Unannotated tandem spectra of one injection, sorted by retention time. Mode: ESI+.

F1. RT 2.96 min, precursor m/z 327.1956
m=101.058 h=18.41
m=110.061 h=28.34
m=119.049 h=20.40
m=120.081 h=19.20
m=129.103 h=40.14
m=136.075 h=81.84
m=145.076 h=20.53
m=148.075 h=26.22
m=164.111 h=43.97
m=169.133 h=28.08
m=175.088 h=25.95
m=177.046 h=26.10
m=180.103 h=20.13
m=182.119 h=42.77
m=192.102 h=51.51
m=196.092 h=20.80
m=209.086 h=19.20
m=210.112 h=100.00
m=211.110 h=26.88
m=214.137 h=20.13
m=215.139 h=37.08
m=216.093 h=20.40
m=227.086 h=26.49
m=237.100 h=19.60
m=268.118 h=20.80
m=309.179 h=30.32
m=325.119 h=26.49
m=327.192 h=52.59

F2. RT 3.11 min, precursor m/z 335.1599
m=110.071 h=8.00
m=120.082 h=40.53
m=129.102 h=25.37
m=133.070 h=9.17
m=134.062 h=7.54
m=135.055 h=35.11
m=136.078 h=7.67
m=137.061 h=17.49
m=146.094 h=7.34
m=150.059 h=6.12
m=159.091 h=6.12
m=160.074 h=11.38
m=163.093 h=6.57
m=174.128 h=9.91
m=180.102 h=8.03
m=190.091 h=8.32
m=191.123 h=6.52
m=192.138 h=9.67
m=196.080 h=6.77
m=206.119 h=6.52
m=217.107 h=7.54
m=235.108 h=100.00
m=236.111 h=11.54
m=260.131 h=6.73
m=288.126 h=11.50
m=333.171 h=6.45
m=333.178 h=6.69
m=335.160 h=98.19

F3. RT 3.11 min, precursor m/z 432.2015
m=116.070 h=12.82
m=120.082 h=9.28
m=129.106 h=25.46
m=136.078 h=20.96
m=143.117 h=10.26
m=148.076 h=9.61
m=157.134 h=20.03
m=173.127 h=10.31
m=178.087 h=34.25
m=179.088 h=10.69
m=183.112 h=10.97
m=187.145 h=10.05
m=194.116 h=9.61
m=197.126 h=9.88
m=200.140 h=14.00
m=201.124 h=17.26
m=215.140 h=16.61
m=227.178 h=9.39
m=228.133 h=13.51
m=242.122 h=9.39
m=242.153 h=9.17
m=247.128 h=13.02
m=287.138 h=9.77
m=332.148 h=23.29
m=333.150 h=13.40
m=416.210 h=10.05
m=430.171 h=13.09
m=432.203 h=100.00

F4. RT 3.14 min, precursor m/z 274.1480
m=118.060 h=10.65
m=120.080 h=12.76
m=129.068 h=16.89
m=130.065 h=91.11
m=131.068 h=18.47
m=132.080 h=10.32
m=143.075 h=10.52
m=144.081 h=48.27
m=156.080 h=70.36
m=157.078 h=23.73
m=158.094 h=10.46
m=159.091 h=30.96
m=166.064 h=14.27
m=168.083 h=18.47
m=172.075 h=51.95
m=173.078 h=11.24
m=174.096 h=17.42
m=181.088 h=10.98
m=184.076 h=88.23
m=185.076 h=20.25
m=202.087 h=100.00
m=212.073 h=10.32
m=215.082 h=16.50
m=226.087 h=19.79
m=241.109 h=10.72
m=256.136 h=31.42
m=257.130 h=29.91
m=274.151 h=58.25

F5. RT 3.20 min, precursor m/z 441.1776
m=120.081 h=22.53
m=129.103 h=26.12
m=130.065 h=40.53
m=132.082 h=18.65
m=136.077 h=22.07
m=137.061 h=14.87
m=141.101 h=16.25
m=147.049 h=15.88
m=150.054 h=100.00
m=151.060 h=24.19
m=152.072 h=28.81
m=155.120 h=15.78
m=159.091 h=22.07
m=164.067 h=16.16
m=169.094 h=23.36
m=186.123 h=48.02
m=208.132 h=16.63
m=215.080 h=16.35
m=217.085 h=14.87
m=229.154 h=58.25
m=235.126 h=16.43
m=261.094 h=16.89
m=263.115 h=15.23
m=275.102 h=31.30
m=281.132 h=37.21
m=292.122 h=26.05
m=336.128 h=17.72
m=438.216 h=17.18

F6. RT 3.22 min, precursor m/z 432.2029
m=110.072 h=8.97
m=120.081 h=8.67
m=129.102 h=5.25
m=130.063 h=5.52
m=130.087 h=5.83
m=132.099 h=6.48
m=143.116 h=5.74
m=159.090 h=8.09
m=173.124 h=5.00
m=176.110 h=7.55
m=178.086 h=35.40
m=179.088 h=5.69
m=183.107 h=5.72
m=187.098 h=5.44
m=201.121 h=10.47
m=202.126 h=6.24
m=215.138 h=5.50
m=221.130 h=6.76
m=229.119 h=9.36
m=229.154 h=5.00
m=284.102 h=6.57
m=300.122 h=5.85
m=314.140 h=7.63
m=332.149 h=20.57
m=333.150 h=5.03
m=400.172 h=7.06
m=430.235 h=5.28
m=432.203 h=100.00

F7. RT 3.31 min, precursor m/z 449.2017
m=91.053 h=16.00
m=110.071 h=25.34
m=120.081 h=100.00
m=129.101 h=26.64
m=135.030 h=14.61
m=136.073 h=29.13
m=137.062 h=15.50
m=141.063 h=19.58
m=159.076 h=18.79
m=159.111 h=15.50
m=180.096 h=15.91
m=187.077 h=29.22
m=198.105 h=15.01
m=202.089 h=15.21
m=203.083 h=18.79
m=222.104 h=17.20
m=227.085 h=15.50
m=235.109 h=25.54
m=254.117 h=15.50
m=263.141 h=15.91
m=265.151 h=17.99
m=266.139 h=15.11
m=271.100 h=16.41
m=276.083 h=16.70
m=316.118 h=16.00
m=406.215 h=20.47
m=447.192 h=18.98
m=449.203 h=60.94

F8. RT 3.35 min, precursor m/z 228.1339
m=127.053 h=3.55
m=153.055 h=4.47
m=154.065 h=37.55
m=155.065 h=10.24
m=179.057 h=3.97
m=180.066 h=2.68
m=181.076 h=100.00
m=182.079 h=15.06
m=199.086 h=58.89
m=200.089 h=7.56
m=209.069 h=3.02

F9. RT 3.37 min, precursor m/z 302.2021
m=110.072 h=3.59
m=112.076 h=12.55
m=120.079 h=5.36
m=127.047 h=3.48
m=129.105 h=3.92
m=132.102 h=6.02
m=134.058 h=3.90
m=136.076 h=4.63
m=138.095 h=3.34
m=140.074 h=4.18
m=143.118 h=100.00
m=144.074 h=3.15
m=144.120 h=6.74
m=146.058 h=7.66
m=164.103 h=3.69
m=166.079 h=3.55
m=166.121 h=4.46
m=168.102 h=6.23
m=171.112 h=5.50
m=173.073 h=3.34
m=184.132 h=5.47
m=196.074 h=3.50
m=224.160 h=3.17
m=238.178 h=3.52
m=240.102 h=4.53
m=258.073 h=3.88
m=266.174 h=12.32
m=267.176 h=3.34

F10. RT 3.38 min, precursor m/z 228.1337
m=110.068 h=2.77
m=126.050 h=2.38
m=127.054 h=3.63
m=128.050 h=4.20
m=154.064 h=45.61
m=155.065 h=7.90
m=180.067 h=5.78
m=181.075 h=100.00
m=182.078 h=19.78
m=183.086 h=2.25
m=199.086 h=53.37
m=200.089 h=11.39
m=209.070 h=2.15

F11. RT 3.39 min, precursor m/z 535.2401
m=114.103 h=100.00
m=116.068 h=8.58
m=120.080 h=12.98
m=129.101 h=13.35
m=130.100 h=7.60
m=132.101 h=7.30
m=136.075 h=13.40
m=143.116 h=9.86
m=173.127 h=12.04
m=177.100 h=7.90
m=199.142 h=6.79
m=201.123 h=7.68
m=205.099 h=9.94
m=215.135 h=6.49
m=224.089 h=7.00
m=229.128 h=6.57
m=231.114 h=7.56
m=249.165 h=7.90
m=254.114 h=7.51
m=259.148 h=7.17
m=276.130 h=6.79
m=299.161 h=7.77
m=340.142 h=6.57
m=342.110 h=6.96
m=343.156 h=6.49
m=431.230 h=10.07
m=473.148 h=6.83
m=533.218 h=7.98

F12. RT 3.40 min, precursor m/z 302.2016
m=100.075 h=14.04
m=101.062 h=7.24
m=107.052 h=6.01
m=112.076 h=10.60
m=120.079 h=7.63
m=129.104 h=11.39
m=140.073 h=7.95
m=143.117 h=100.00
m=144.121 h=7.00
m=146.061 h=5.81
m=149.079 h=5.97
m=159.092 h=5.81
m=168.081 h=6.88
m=175.116 h=7.04
m=176.997 h=5.54
m=180.099 h=5.73
m=184.107 h=5.50
m=184.135 h=12.26
m=195.013 h=6.76
m=197.083 h=7.79
m=197.102 h=8.03
m=197.130 h=5.58
m=212.073 h=6.01
m=228.105 h=5.89
m=238.177 h=8.62
m=266.176 h=11.58
m=287.139 h=5.81
m=300.156 h=7.00

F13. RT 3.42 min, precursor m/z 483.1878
m=120.080 h=16.69
m=122.061 h=7.34
m=130.065 h=20.76
m=136.076 h=13.73
m=144.080 h=7.21
m=150.055 h=100.00
m=151.056 h=9.91
m=152.069 h=34.01
m=159.091 h=18.59
m=160.075 h=8.99
m=166.086 h=7.90
m=170.062 h=8.60
m=185.071 h=12.43
m=193.102 h=8.21
m=195.074 h=7.51
m=249.102 h=8.21
m=250.113 h=7.95
m=263.116 h=20.59
m=275.120 h=8.29
m=281.128 h=47.71
m=282.131 h=11.86
m=301.093 h=16.86
m=317.111 h=49.56
m=318.119 h=11.08
m=319.104 h=11.12
m=334.138 h=24.94
m=335.140 h=7.47
m=336.132 h=9.73

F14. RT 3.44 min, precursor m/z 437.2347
m=113.061 h=3.31
m=120.081 h=5.02
m=129.101 h=8.37
m=130.051 h=4.48
m=130.085 h=3.15
m=136.078 h=4.82
m=144.083 h=3.25
m=152.069 h=3.21
m=155.077 h=2.96
m=164.068 h=5.79
m=166.083 h=10.17
m=171.072 h=3.33
m=173.129 h=3.39
m=180.099 h=3.73
m=187.077 h=3.01
m=188.106 h=2.96
m=205.091 h=3.21
m=233.148 h=3.01
m=234.111 h=3.07
m=237.084 h=3.23
m=245.124 h=2.99
m=255.101 h=3.21
m=263.134 h=3.89
m=293.151 h=10.19
m=325.175 h=3.47
m=435.177 h=4.01
m=435.212 h=5.71
m=437.235 h=100.00

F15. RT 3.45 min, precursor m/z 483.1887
m=120.081 h=22.17
m=121.082 h=7.90
m=130.065 h=18.48
m=134.060 h=9.53
m=136.077 h=9.42
m=150.055 h=100.00
m=151.056 h=10.81
m=152.069 h=29.13
m=159.093 h=19.18
m=166.082 h=10.35
m=169.075 h=8.53
m=170.058 h=12.94
m=181.106 h=7.79
m=240.125 h=7.94
m=249.103 h=15.81
m=259.117 h=7.56
m=263.116 h=15.15
m=275.111 h=10.23
m=281.128 h=42.36
m=282.130 h=15.03
m=301.096 h=10.77
m=302.106 h=9.11
m=317.113 h=44.70
m=318.121 h=10.46
m=319.111 h=11.90
m=332.134 h=7.79
m=334.139 h=29.88
m=483.186 h=13.64

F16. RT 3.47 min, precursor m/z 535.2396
m=97.076 h=6.95
m=110.071 h=4.67
m=114.103 h=100.00
m=115.105 h=11.18
m=120.082 h=9.17
m=129.103 h=4.46
m=136.074 h=10.89
m=156.075 h=4.82
m=157.131 h=5.72
m=158.094 h=7.27
m=166.088 h=4.99
m=173.128 h=6.83
m=177.056 h=4.82
m=180.099 h=5.49
m=182.091 h=5.52
m=184.085 h=4.90
m=199.178 h=4.58
m=205.097 h=4.41
m=243.131 h=5.34
m=259.091 h=4.44
m=261.137 h=5.49
m=279.174 h=5.22
m=294.137 h=4.58
m=431.231 h=14.83
m=432.240 h=4.99
m=503.201 h=5.28
m=533.204 h=4.90
m=533.253 h=6.30

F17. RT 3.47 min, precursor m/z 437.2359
m=110.074 h=13.68
m=120.081 h=32.81
m=129.103 h=21.35
m=140.072 h=12.61
m=166.088 h=17.15
m=171.149 h=13.60
m=173.079 h=15.17
m=173.129 h=15.58
m=180.102 h=12.61
m=192.099 h=15.91
m=207.115 h=16.74
m=215.165 h=11.62
m=221.128 h=14.51
m=226.114 h=12.61
m=234.113 h=12.87
m=235.110 h=12.04
m=236.106 h=14.76
m=237.128 h=13.53
m=255.092 h=14.67
m=293.152 h=12.20
m=307.166 h=14.67
m=391.158 h=11.79
m=417.196 h=11.46
m=418.154 h=11.29
m=421.184 h=14.84
m=435.201 h=15.33
m=435.238 h=14.26
m=437.235 h=100.00

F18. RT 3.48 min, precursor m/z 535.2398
m=97.078 h=8.49
m=114.103 h=100.00
m=115.105 h=6.08
m=120.081 h=9.00
m=126.091 h=5.04
m=128.072 h=3.53
m=136.074 h=6.39
m=143.075 h=3.78
m=153.105 h=3.34
m=159.072 h=2.91
m=163.036 h=2.93
m=163.077 h=3.70
m=173.127 h=3.74
m=181.086 h=4.79
m=182.080 h=3.03
m=201.125 h=3.44
m=215.138 h=4.75
m=235.107 h=3.24
m=242.148 h=4.09
m=249.124 h=3.94
m=249.157 h=7.97
m=260.161 h=2.89
m=279.171 h=4.52
m=431.230 h=12.02
m=432.236 h=4.05
m=503.205 h=3.41
m=533.241 h=3.03
m=535.236 h=10.31

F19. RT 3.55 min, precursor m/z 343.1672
m=120.080 h=9.92
m=129.107 h=11.15
m=137.061 h=11.60
m=138.090 h=10.03
m=146.060 h=19.01
m=163.039 h=10.93
m=166.082 h=10.59
m=183.151 h=11.71
m=185.164 h=69.68
m=187.143 h=12.49
m=195.078 h=9.59
m=205.065 h=12.77
m=233.059 h=30.59
m=234.070 h=11.26
m=237.089 h=30.93
m=238.096 h=9.81
m=239.067 h=13.77
m=245.185 h=12.54
m=265.085 h=100.00
m=266.090 h=30.83
m=267.065 h=11.99
m=277.086 h=10.76
m=281.088 h=9.70
m=282.087 h=13.82
m=297.114 h=43.97
m=298.116 h=11.54
m=341.143 h=11.82
m=343.165 h=21.07

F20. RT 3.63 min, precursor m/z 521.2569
m=102.056 h=8.10
m=111.045 h=8.15
m=120.080 h=29.47
m=128.072 h=7.42
m=129.102 h=8.20
m=136.074 h=30.62
m=148.059 h=12.65
m=148.076 h=8.25
m=156.078 h=8.94
m=166.084 h=7.57
m=183.107 h=8.78
m=201.120 h=8.88
m=209.126 h=8.10
m=213.087 h=8.31
m=215.136 h=8.83
m=223.109 h=7.53
m=227.069 h=7.68
m=229.156 h=9.04
m=247.128 h=11.60
m=249.158 h=9.14
m=260.079 h=9.67
m=265.109 h=8.31
m=277.102 h=9.09
m=279.132 h=39.33
m=280.127 h=7.53
m=359.156 h=7.53
m=519.224 h=9.98
m=521.258 h=100.00

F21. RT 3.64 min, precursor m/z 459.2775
m=129.101 h=41.16
m=136.075 h=55.37
m=137.059 h=37.72
m=143.116 h=40.09
m=148.070 h=44.82
m=156.074 h=39.01
m=159.087 h=44.82
m=166.085 h=34.06
m=169.132 h=45.68
m=171.076 h=36.43
m=173.126 h=36.43
m=185.161 h=37.50
m=187.148 h=50.44
m=189.089 h=35.13
m=195.112 h=38.57
m=198.087 h=47.41
m=199.067 h=34.91
m=201.056 h=37.06
m=201.124 h=63.13
m=215.140 h=100.00
m=216.108 h=43.97
m=228.133 h=37.94
m=247.116 h=50.20
m=283.096 h=51.07
m=284.096 h=38.57
m=325.097 h=35.99
m=394.193 h=40.53
m=457.211 h=44.82

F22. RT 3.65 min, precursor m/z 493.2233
m=110.073 h=11.55
m=120.079 h=20.32
m=133.063 h=13.90
m=136.074 h=30.32
m=155.118 h=11.77
m=159.111 h=27.73
m=160.088 h=12.48
m=160.117 h=12.05
m=177.054 h=11.13
m=185.126 h=11.84
m=185.169 h=12.62
m=187.107 h=14.05
m=187.140 h=17.19
m=188.069 h=31.52
m=188.111 h=11.34
m=195.085 h=13.98
m=205.098 h=22.18
m=215.137 h=31.03
m=229.119 h=11.34
m=243.132 h=16.26
m=250.155 h=11.98
m=296.123 h=11.34
m=302.143 h=11.27
m=309.142 h=12.48
m=419.197 h=17.26
m=448.190 h=11.70
m=490.192 h=13.40
m=493.220 h=100.00

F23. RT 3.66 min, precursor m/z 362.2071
m=103.051 h=15.62
m=120.078 h=20.86
m=121.083 h=13.60
m=121.100 h=13.51
m=129.103 h=15.28
m=132.101 h=13.60
m=141.101 h=18.16
m=148.073 h=16.55
m=156.102 h=38.35
m=158.099 h=15.04
m=161.090 h=14.87
m=163.037 h=50.10
m=163.079 h=16.05
m=174.088 h=15.04
m=182.088 h=15.37
m=183.113 h=13.77
m=187.107 h=16.72
m=200.101 h=34.45
m=201.122 h=100.00
m=202.128 h=25.93
m=203.121 h=20.19
m=207.115 h=13.43
m=224.094 h=13.60
m=232.115 h=14.53
m=260.134 h=16.64
m=261.140 h=14.87
m=263.135 h=43.51
m=362.206 h=18.08

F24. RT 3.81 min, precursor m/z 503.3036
m=120.079 h=53.37
m=129.100 h=40.14
m=133.085 h=53.37
m=136.075 h=100.00
m=171.111 h=30.64
m=173.127 h=29.76
m=177.111 h=30.27
m=182.077 h=46.31
m=182.115 h=46.31
m=187.105 h=44.53
m=188.076 h=29.57
m=196.147 h=30.64
m=197.126 h=54.05
m=198.084 h=29.05
m=201.123 h=33.62
m=213.085 h=30.27
m=213.129 h=29.93
m=215.136 h=33.98
m=240.136 h=32.74
m=242.144 h=36.28
m=243.131 h=39.79
m=300.150 h=29.76
m=314.128 h=48.58
m=315.132 h=29.05
m=327.030 h=49.66
m=388.139 h=35.57
m=395.667 h=30.81
m=500.210 h=33.28

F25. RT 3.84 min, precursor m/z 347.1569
m=112.073 h=34.33
m=120.081 h=62.21
m=121.084 h=39.26
m=129.101 h=57.52
m=136.077 h=39.75
m=138.091 h=48.63
m=140.069 h=39.26
m=147.085 h=39.99
m=157.133 h=69.63
m=159.088 h=59.52
m=163.030 h=32.84
m=170.059 h=60.01
m=180.102 h=75.78
m=184.113 h=35.55
m=187.104 h=57.28
m=195.121 h=32.10
m=204.056 h=51.86
m=206.124 h=52.83
m=214.127 h=40.26
m=215.119 h=45.68
m=222.146 h=36.06
m=227.120 h=37.04
m=241.084 h=34.33
m=245.081 h=32.59
m=247.140 h=40.99
m=299.105 h=32.84
m=345.183 h=100.00
m=347.160 h=57.28

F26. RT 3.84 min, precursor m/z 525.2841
m=104.054 h=9.47
m=120.080 h=17.47
m=129.062 h=8.81
m=129.102 h=18.03
m=136.074 h=22.56
m=137.082 h=7.65
m=146.061 h=7.45
m=155.079 h=8.76
m=161.065 h=8.01
m=166.089 h=8.11
m=169.133 h=7.65
m=172.114 h=8.46
m=173.127 h=8.26
m=180.101 h=19.34
m=200.138 h=15.45
m=203.098 h=7.95
m=217.136 h=10.52
m=245.083 h=7.86
m=279.130 h=8.21
m=293.113 h=8.91
m=298.105 h=7.35
m=312.122 h=7.75
m=362.161 h=9.27
m=399.225 h=7.55
m=414.228 h=8.06
m=508.180 h=9.62
m=523.220 h=9.06
m=525.286 h=100.00

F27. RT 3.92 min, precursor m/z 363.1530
m=108.083 h=14.58
m=120.080 h=49.02
m=122.096 h=12.81
m=134.058 h=14.17
m=136.074 h=39.38
m=152.069 h=100.00
m=162.090 h=14.17
m=165.070 h=12.72
m=166.088 h=28.83
m=169.091 h=13.45
m=178.085 h=12.88
m=180.101 h=22.06
m=182.082 h=12.48
m=184.108 h=13.28
m=194.078 h=95.07
m=196.106 h=12.24
m=203.074 h=13.93
m=207.112 h=17.63
m=212.104 h=14.42
m=256.097 h=26.90
m=263.142 h=15.14
m=284.091 h=44.68
m=303.128 h=14.98
m=308.094 h=12.48
m=326.148 h=17.96
m=343.131 h=12.96
m=346.211 h=13.45
m=361.177 h=21.25

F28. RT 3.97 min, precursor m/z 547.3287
m=120.081 h=56.30
m=129.102 h=38.60
m=133.085 h=85.69
m=136.074 h=100.00
m=137.062 h=33.50
m=141.098 h=30.83
m=157.131 h=52.69
m=159.083 h=38.60
m=166.080 h=37.62
m=173.127 h=56.30
m=174.131 h=48.05
m=180.100 h=91.75
m=182.127 h=31.08
m=183.071 h=32.76
m=185.126 h=50.24
m=185.166 h=38.35
m=191.115 h=38.60
m=193.092 h=39.79
m=215.138 h=89.55
m=219.149 h=33.50
m=247.106 h=36.40
m=265.126 h=41.75
m=301.144 h=40.53
m=302.145 h=32.28
m=336.134 h=33.25
m=348.154 h=41.02
m=514.243 h=31.79
m=544.235 h=33.98

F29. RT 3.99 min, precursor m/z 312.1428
m=110.068 h=59.33
m=120.080 h=100.00
m=131.045 h=21.25
m=136.075 h=20.09
m=146.092 h=38.89
m=152.069 h=19.60
m=156.077 h=27.03
m=157.079 h=21.25
m=158.088 h=29.66
m=163.063 h=21.08
m=180.098 h=28.34
m=181.105 h=21.58
m=181.131 h=23.23
m=186.087 h=26.20
m=194.081 h=20.59
m=197.083 h=22.40
m=201.094 h=31.79
m=207.054 h=20.09
m=210.108 h=21.25
m=213.105 h=23.23
m=214.091 h=26.37
m=227.091 h=27.69
m=234.146 h=21.25
m=237.095 h=22.24
m=245.115 h=20.42
m=253.086 h=27.34
m=271.104 h=23.72
m=285.121 h=22.90

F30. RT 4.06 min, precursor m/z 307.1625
m=108.085 h=13.18
m=110.068 h=13.77
m=120.080 h=13.53
m=121.085 h=13.85
m=122.062 h=14.18
m=124.077 h=11.60
m=124.108 h=11.60
m=126.087 h=10.35
m=136.074 h=69.04
m=138.091 h=62.26
m=139.095 h=13.18
m=148.071 h=12.10
m=150.088 h=14.77
m=154.042 h=11.77
m=164.068 h=100.00
m=165.072 h=28.37
m=169.063 h=15.20
m=174.051 h=13.94
m=174.068 h=10.85
m=175.080 h=15.20
m=176.069 h=10.35
m=177.113 h=11.44
m=178.084 h=10.44
m=180.102 h=98.44
m=181.104 h=18.44
m=182.078 h=11.27
m=205.088 h=10.18
m=208.169 h=11.27

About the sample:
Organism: Homo sapiens
MS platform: maXis
Study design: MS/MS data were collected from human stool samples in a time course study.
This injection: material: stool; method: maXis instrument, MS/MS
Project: Human Stool Study from Human Stool
